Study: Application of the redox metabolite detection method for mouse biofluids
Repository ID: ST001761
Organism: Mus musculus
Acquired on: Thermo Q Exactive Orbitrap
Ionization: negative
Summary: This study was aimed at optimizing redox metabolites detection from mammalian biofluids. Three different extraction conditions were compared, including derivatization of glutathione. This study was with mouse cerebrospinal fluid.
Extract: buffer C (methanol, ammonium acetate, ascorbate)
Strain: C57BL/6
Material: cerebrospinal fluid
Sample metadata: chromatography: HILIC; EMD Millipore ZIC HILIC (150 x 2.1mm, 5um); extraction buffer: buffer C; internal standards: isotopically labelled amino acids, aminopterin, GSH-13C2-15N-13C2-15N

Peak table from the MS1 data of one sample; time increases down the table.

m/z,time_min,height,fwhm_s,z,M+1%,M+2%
223.076,16.48,2.0e4,6,-,-,-
414.846,16.50,2.6e4,24,-,-,-
111.028,16.50,2.1e4,17,-,-,-
159.030,16.50,2.0e4,9,-,-,-
351.057,16.52,1.7e5,3,-,-,-
332.063,16.52,5.5e4,5,-,-,-
373.039,16.52,3.9e4,3,-,-,-
278.999,16.52,2.1e4,4,-,-,-
96.985,16.53,2.5e4,54,-,-,-
144.030,16.53,2.1e4,18,-,-,-
315.886,16.53,2.1e4,36,-,-,-
173.118,16.53,2.0e4,33,-,-,-
159.103,16.55,2.6e4,59,-,-,-
97.030,16.55,1.9e4,36,-,-,-
310.878,16.58,3.5e4,11,-,-,-
143.035,16.58,2.7e4,21,-,-,-
406.903,16.60,7.8e4,210,-,-,-
187.061,16.60,2.2e4,44,-,-,-
152.989,16.60,2.0e4,17,-,-,-
96.977,16.63,6.1e4,6,-,-,-
166.044,16.63,2.1e4,26,-,-,-
251.016,16.63,2.0e4,5,-,-,-
223.134,16.65,2.9e4,5,-,-,-
174.955,16.65,2.4e4,41,-,-,-
134.047,16.68,2.8e4,15,-,-,-
221.182,16.68,2.7e4,15,-,-,-
130.051,16.68,2.1e4,56,-,-,-
128.035,16.70,1.8e5,18,-,-,-
167.038,16.70,2.5e4,69,-,-,-
199.134,16.70,2.5e4,56,-,-,-
221.118,16.70,2.0e4,5,-,-,-
76.970,16.73,1.7e5,15,-,-,-
227.071,16.73,2.1e4,9,-,-,-
351.057,16.75,4.1e4,9,-,-,-
123.902,16.75,2.4e4,17,-,-,-
105.936,16.75,2.1e4,8,-,-,-
136.033,16.75,2.0e4,44,-,-,-
123.045,16.75,2.0e4,6,-,-,-
350.870,16.75,2.0e4,5,-,-,-
297.153,16.78,2.7e4,8,-,-,-
